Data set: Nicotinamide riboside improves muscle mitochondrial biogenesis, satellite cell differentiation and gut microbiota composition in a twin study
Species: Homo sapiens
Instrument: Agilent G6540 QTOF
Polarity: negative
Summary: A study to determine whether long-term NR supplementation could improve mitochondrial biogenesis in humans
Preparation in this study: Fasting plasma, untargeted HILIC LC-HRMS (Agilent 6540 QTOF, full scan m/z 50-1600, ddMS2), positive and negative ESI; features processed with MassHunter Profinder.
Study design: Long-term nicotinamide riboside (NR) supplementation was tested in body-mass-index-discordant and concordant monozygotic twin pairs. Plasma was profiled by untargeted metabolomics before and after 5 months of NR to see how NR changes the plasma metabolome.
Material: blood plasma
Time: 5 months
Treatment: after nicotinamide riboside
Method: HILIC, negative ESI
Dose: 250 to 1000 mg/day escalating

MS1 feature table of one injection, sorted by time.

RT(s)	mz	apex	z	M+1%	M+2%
319	669.004	8.5e2	-	-	-
319	757.001	8.2e2	-	-	-
319	365.004	7.7e2	-	-	-
320	472.999	1.1e3	-	-	-
320	654.996	8.9e2	-	-	-
320	675.001	8.4e2	-	-	-
320	436.995	8.3e2	-	-	-
320	487.002	8.3e2	-	-	-
320	712.997	8.2e2	-	-	-
320	678.995	8.1e2	-	-	-
320	346.993	8.0e2	-	-	-
320	304.991	7.8e2	-	-	-
320	468.990	7.8e2	-	-	-
320	394.987	9.4e2	-	-	-
320	416.997	9.3e2	-	-	-
320	388.996	8.5e2	-	-	-
321	450.993	9.3e2	-	-	-
321	444.987	8.8e2	-	-	-
321	295.055	8.7e2	-	-	-
321	464.999	8.5e2	-	-	-
321	626.999	7.8e2	-	-	-
321	500.999	7.7e2	-	-	-
322	61.989	1.2e3	-	-	-
322	566.997	1.0e3	-	-	-
322	455.001	9.5e2	-	-	-
322	665.002	8.7e2	-	-	-
322	494.989	8.3e2	-	-	-
322	667.003	8.2e2	-	-	-
322	405.000	8.1e2	-	-	-
322	558.991	7.9e2	-	-	-
322	266.989	7.8e2	-	-	-
322	438.995	1.2e3	-	-	-
322	94.995	1.0e3	-	-	-
322	452.997	1.0e3	-	-	-
322	532.995	9.1e2	-	-	-
322	492.998	8.8e2	-	-	-
322	711.004	8.7e2	-	-	-
322	769.003	8.7e2	-	-	-
322	149.045	8.4e2	-	-	-
322	663.002	8.1e2	-	-	-
322	827.012	8.0e2	-	-	-
322	434.998	7.7e2	-	-	-
323	180.989	1.0e3	-	-	-
323	659.003	9.4e2	-	-	-
323	430.997	9.6e2	-	-	-
323	458.991	9.2e2	-	-	-
323	605.000	9.0e2	-	-	-
323	334.995	8.7e2	-	-	-
323	222.984	8.2e2	-	-	-
323	717.007	7.8e2	-	-	-
323	392.992	7.7e2	-	-	-
324	456.997	8.7e2	-	-	-
324	530.994	8.6e2	-	-	-
324	516.998	8.5e2	-	-	-
324	228.991	7.9e2	-	-	-
325	476.991	1.0e3	-	-	-
325	298.994	9.9e2	-	-	-
325	386.993	9.9e2	-	-	-
325	634.998	9.7e2	-	-	-
325	515.001	9.1e2	-	-	-
325	322.996	9.0e2	-	-	-
325	540.989	8.8e2	-	-	-
325	339.000	8.8e2	-	-	-
325	432.994	8.5e2	-	-	-
325	664.993	8.4e2	-	-	-
325	168.990	8.3e2	-	-	-
325	631.007	8.2e2	-	-	-
325	406.994	1.2e3	-	-	-
325	176.998	1.1e3	-	-	-
325	324.993	1.0e3	-	-	-
325	341.004	9.5e2	-	-	-
325	578.996	9.4e2	-	-	-
325	380.999	9.4e2	-	-	-
325	405.007	8.3e2	-	-	-
325	396.997	8.3e2	-	-	-
325	320.996	8.0e2	-	-	-
326	356.996	1.2e3	-	-	-
326	368.994	1.1e3	-	-	-
326	601.003	1.0e3	-	-	-
326	462.998	9.3e2	-	-	-
326	522.995	9.3e2	-	-	-
326	402.998	8.9e2	-	-	-
326	482.997	8.6e2	-	-	-
326	498.998	8.6e2	-	-	-
326	352.995	7.8e2	-	-	-
326	440.997	1.2e3	-	-	-
326	344.984	1.1e3	-	-	-
326	373.000	9.8e2	-	-	-
326	130.992	9.3e2	-	-	-
326	257.001	8.8e2	-	-	-
326	274.995	8.3e2	-	-	-
326	518.999	8.1e2	-	-	-
326	366.998	7.9e2	-	-	-
327	318.989	9.8e2	-	-	-
327	598.993	8.9e2	-	-	-
327	426.989	8.8e2	-	-	-
327	687.001	8.6e2	-	-	-
327	230.989	8.0e2	-	-	-
328	390.997	9.8e2	-	-	-
328	556.997	9.7e2	-	-	-
328	672.996	8.1e2	-	-	-
328	550.993	7.7e2	-	-	-
328	736.997	7.7e2	-	-	-
328	392.995	7.6e2	-	-	-
328	362.997	7.9e2	-	-	-
329	414.999	9.0e2	-	-	-
329	424.992	8.2e2	-	-	-
329	191.995	1.0e3	-	-	-
330	815.017	9.1e2	-	-	-
330	344.989	8.6e2	-	-	-
330	676.999	7.8e2	-	-	-
331	334.999	7.8e2	-	-	-
331	352.988	8.2e2	-	-	-
331	517.002	7.6e2	-	-	-
332	338.993	1.1e3	-	-	-
332	506.998	8.8e2	-	-	-
332	406.988	7.7e2	-	-	-
333	394.981	9.8e2	-	-	-
333	356.991	8.5e2	-	-	-
333	655.004	8.3e2	-	-	-
333	309.001	8.0e2	-	-	-
334	490.995	9.1e2	-	-	-
334	538.989	8.8e2	-	-	-
334	344.980	8.8e2	-	-	-
334	350.993	8.3e2	-	-	-
334	713.013	8.3e2	-	-	-
335	307.000	8.9e2	-	-	-
336	735.006	7.8e2	-	-	-
338	384.936	1.1e3	-	-	-
338	316.948	9.8e2	-	-	-
339	418.991	9.2e2	-	-	-
340	342.984	9.2e2	-	-	-
340	496.997	8.7e2	-	-	-
340	318.983	1.1e3	-	-	-
340	338.997	8.3e2	-	-	-
340	298.995	8.1e2	-	-	-
341	259.002	9.9e2	-	-	-
341	424.995	7.7e2	-	-	-
342	268.987	1.1e3	-	-	-
342	322.994	8.3e2	-	-	-
342	336.991	8.2e2	-	-	-
342	454.998	1.0e3	-	-	-
342	382.999	8.8e2	-	-	-
342	250.994	8.2e2	-	-	-
343	294.983	8.9e2	-	-	-
343	300.992	8.5e2	-	-	-
343	570.995	8.4e2	-	-	-
343	542.995	7.8e2	-	-	-
344	306.997	9.7e2	-	-	-
344	452.997	9.4e2	-	-	-
344	554.998	8.2e2	-	-	-
344	594.999	8.3e2	-	-	-
345	587.002	8.7e2	-	-	-
345	186.103	8.7e2	-	-	-
345	643.002	8.5e2	-	-	-
345	546.999	8.3e2	-	-	-
345	400.996	8.2e2	-	-	-
345	346.994	7.9e2	-	-	-
345	753.005	7.8e2	-	-	-
346	483.003	9.0e2	-	-	-
346	607.006	7.9e2	-	-	-
346	430.996	7.7e2	-	-	-
347	619.001	1.0e3	-	-	-
347	390.999	1.1e3	-	-	-
347	450.994	9.4e2	-	-	-
347	231.932	9.3e2	-	-	-
347	508.993	8.6e2	-	-	-
347	604.999	8.3e2	-	-	-
347	406.992	8.3e2	-	-	-
347	498.997	8.2e2	-	-	-
347	474.995	7.7e2	-	-	-
348	505.001	1.2e3	-	-	-
348	308.998	1.1e3	-	-	-
348	456.995	9.8e2	-	-	-
348	388.998	9.6e2	-	-	-
348	551.003	9.1e2	-	-	-
348	420.996	8.7e2	-	-	-
348	602.995	8.7e2	-	-	-
348	945.007	8.5e2	-	-	-
348	786.998	8.0e2	-	-	-
348	510.999	8.0e2	-	-	-
348	135.030	7.9e2	-	-	-
348	620.997	7.9e2	-	-	-
348	506.997	7.9e2	-	-	-
348	132.868	1.0e3	-	-	-
348	432.994	9.9e2	-	-	-
348	566.999	9.6e2	-	-	-
348	435.000	9.1e2	-	-	-
348	342.991	8.5e2	-	-	-
348	394.986	8.4e2	-	-	-
348	586.994	8.1e2	-	-	-
348	312.992	7.9e2	-	-	-
349	350.992	8.8e2	-	-	-
349	436.997	8.8e2	-	-	-
349	392.991	8.2e2	-	-	-
350	450.999	9.4e2	-	-	-
350	470.995	8.6e2	-	-	-
350	316.991	8.9e2	-	-	-
350	590.993	8.5e2	-	-	-
350	700.997	8.3e2	-	-	-
350	446.993	8.3e2	-	-	-
350	400.988	8.3e2	-	-	-
350	516.996	8.1e2	-	-	-
351	418.995	1.1e3	-	-	-
351	585.001	9.5e2	-	-	-
351	562.997	9.1e2	-	-	-
351	354.997	7.8e2	-	-	-
351	396.994	7.7e2	-	-	-
353	416.998	8.3e2	-	-	-
353	344.989	8.1e2	-	-	-
353	580.994	8.0e2	-	-	-
353	549.001	8.2e2	-	-	-
353	641.003	7.9e2	-	-	-
353	118.993	7.9e2	-	-	-
353	566.997	7.9e2	-	-	-
354	318.986	9.0e2	-	-	-
354	338.995	8.6e2	-	-	-
354	134.865	7.8e2	-	-	-
355	694.995	7.8e2	-	-	-
355	559.000	7.7e2	-	-	-
356	579.002	8.3e2	-	-	-
356	402.997	7.9e2	-	-	-
356	644.995	7.7e2	-	-	-
356	522.996	9.8e2	-	-	-
356	540.994	9.7e2	-	-	-
356	518.997	9.1e2	-	-	-
356	468.998	7.9e2	-	-	-
356	379.002	7.9e2	-	-	-
357	500.995	1.1e3	-	-	-
357	322.995	1.0e3	-	-	-
357	596.997	9.3e2	-	-	-
357	292.987	8.9e2	-	-	-
357	452.990	8.3e2	-	-	-
357	448.999	7.8e2	-	-	-
358	350.990	9.3e2	-	-	-
358	268.985	9.3e2	-	-	-
358	649.002	8.9e2	-	-	-
358	226.996	8.6e2	-	-	-
358	572.994	8.2e2	-	-	-
358	534.997	8.1e2	-	-	-
358	623.004	7.8e2	-	-	-
358	472.998	8.9e2	-	-	-
358	423.000	8.7e2	-	-	-
358	497.000	7.8e2	-	-	-
359	594.992	8.7e2	-	-	-
359	499.003	8.7e2	-	-	-
359	653.001	8.7e2	-	-	-
360	376.990	1.1e3	-	-	-
360	382.994	8.4e2	-	-	-
360	403.001	8.3e2	-	-	-
361	278.990	8.1e2	-	-	-
361	298.996	9.9e2	-	-	-
361	536.999	8.3e2	-	-	-
361	492.996	8.0e2	-	-	-
362	617.004	1.1e3	-	-	-
362	334.990	9.5e2	-	-	-
362	486.998	9.0e2	-	-	-
362	542.992	8.2e2	-	-	-
362	532.998	7.9e2	-	-	-
362	344.985	1.1e3	-	-	-
362	388.997	9.2e2	-	-	-
362	458.992	8.2e2	-	-	-
362	681.004	8.1e2	-	-	-
362	512.996	7.9e2	-	-	-
362	508.997	7.7e2	-	-	-
363	326.991	1.1e3	-	-	-
363	628.999	9.2e2	-	-	-
363	446.995	9.2e2	-	-	-
363	635.003	8.3e2	-	-	-
363	480.991	8.2e2	-	-	-
363	624.998	7.7e2	-	-	-
364	564.999	1.0e3	-	-	-
364	338.990	9.4e2	-	-	-
364	262.997	8.8e2	-	-	-
364	504.996	8.8e2	-	-	-
364	390.995	8.7e2	-	-	-
364	494.993	8.5e2	-	-	-
364	699.000	8.3e2	-	-	-
364	438.995	9.0e2	-	-	-
364	483.000	8.8e2	-	-	-
364	318.990	8.1e2	-	-	-
364	641.001	7.9e2	-	-	-
364	612.998	7.8e2	-	-	-
365	468.995	8.4e2	-	-	-
365	396.996	8.0e2	-	-	-
365	366.998	7.7e2	-	-	-
365	645.003	7.7e2	-	-	-
366	470.996	9.4e2	-	-	-
366	484.997	8.1e2	-	-	-
366	284.996	7.9e2	-	-	-
366	637.002	1.0e3	-	-	-
367	391.000	9.4e2	-	-	-
367	585.000	8.7e2	-	-	-
367	423.004	8.9e2	-	-	-
368	440.992	9.0e2	-	-	-
369	532.989	9.1e2	-	-	-
369	300.990	8.6e2	-	-	-
369	420.999	9.3e2	-	-	-
369	651.005	7.9e2	-	-	-
369	561.002	7.9e2	-	-	-
370	244.990	8.9e2	-	-	-
370	506.991	9.7e2	-	-	-
370	515.003	9.2e2	-	-	-
370	496.999	9.0e2	-	-	-
370	336.991	8.4e2	-	-	-
371	180.989	9.2e2	-	-	-
372	326.989	1.1e3	-	-	-
372	356.994	9.4e2	-	-	-
372	394.988	8.3e2	-	-	-
372	474.994	8.9e2	-	-	-
372	344.992	8.1e2	-	-	-
373	572.999	8.1e2	-	-	-
373	444.991	7.9e2	-	-	-
374	342.990	9.3e2	-	-	-
375	452.996	9.1e2	-	-	-
375	583.000	8.8e2	-	-	-
375	242.988	8.6e2	-	-	-
375	302.991	8.6e2	-	-	-
375	344.985	8.3e2	-	-	-
375	587.008	8.0e2	-	-	-
375	281.036	1.2e3	-	-	-
375	505.004	1.1e3	-	-	-
375	382.997	1.1e3	-	-	-
375	440.998	1.0e3	-	-	-
375	170.990	9.6e2	-	-	-
375	385.000	9.2e2	-	-	-
375	540.995	9.1e2	-	-	-
375	396.992	9.0e2	-	-	-
375	522.996	8.9e2	-	-	-
375	632.990	8.0e2	-	-	-
375	597.000	7.9e2	-	-	-
375	291.002	7.9e2	-	-	-
376	458.995	9.2e2	-	-	-
376	574.999	8.8e2	-	-	-
376	438.997	8.4e2	-	-	-
376	404.995	8.3e2	-	-	-
376	432.996	8.3e2	-	-	-
376	547.002	8.2e2	-	-	-
376	422.997	8.2e2	-	-	-
376	520.998	8.1e2	-	-	-
376	392.994	7.7e2	-	-	-
376	285.989	7.7e2	-	-	-
377	374.991	1.1e3	-	-	-
377	326.992	1.1e3	-	-	-
377	338.999	1.0e3	-	-	-
377	416.998	9.4e2	-	-	-
377	394.993	9.1e2	-	-	-
377	296.999	8.9e2	-	-	-
377	386.993	8.5e2	-	-	-
377	478.995	8.3e2	-	-	-
377	341.001	7.9e2	-	-	-
377	687.000	7.9e2	-	-	-
377	484.988	1.0e3	-	-	-
377	530.997	9.0e2	-	-	-
377	472.999	8.6e2	-	-	-
377	370.996	8.2e2	-	-	-
377	262.994	8.2e2	-	-	-
377	406.996	8.1e2	-	-	-
378	368.993	1.0e3	-	-	-
378	354.997	1.0e3	-	-	-
378	418.993	8.9e2	-	-	-
378	599.001	8.0e2	-	-	-
378	562.999	9.2e2	-	-	-
378	488.995	8.9e2	-	-	-
379	663.002	9.2e2	-	-	-
379	481.000	9.2e2	-	-	-
379	172.024	8.3e2	-	-	-
380	456.997	9.9e2	-	-	-
380	622.999	7.8e2	-	-	-
380	603.000	9.7e2	-	-	-
380	340.996	8.2e2	-	-	-
380	366.998	8.1e2	-	-	-
380	448.998	8.0e2	-	-	-
380	550.995	7.9e2	-	-	-
381	748.999	8.8e2	-	-	-
381	504.995	7.8e2	-	-	-
381	534.997	7.7e2	-	-	-
382	465.000	7.8e2	-	-	-
382	1080.999	7.7e2	-	-	-
383	356.996	1.2e3	-	-	-
383	639.003	8.1e2	-	-	-
383	384.994	8.0e2	-	-	-
383	318.987	7.8e2	-	-	-
383	362.991	7.6e2	-	-	-
383	343.000	9.3e2	-	-	-
383	226.994	7.8e2	-	-	-
384	432.997	9.7e2	-	-	-
384	322.994	8.7e2	-	-	-
384	300.998	8.0e2	-	-	-
384	1382.017	9.7e2	1	127	78
384	524.996	8.4e2	-	-	-
384	1405.012	8.2e2	-	-	-
384	454.997	8.1e2	-	-	-
385	268.987	1.0e3	-	-	-
385	522.992	1.0e3	-	-	-
385	291.085	9.3e2	-	-	-
385	428.996	7.9e2	-	-	-
385	405.001	7.9e2	-	-	-
386	220.988	8.1e2	-	-	-
386	1057.997	8.8e2	-	-	-
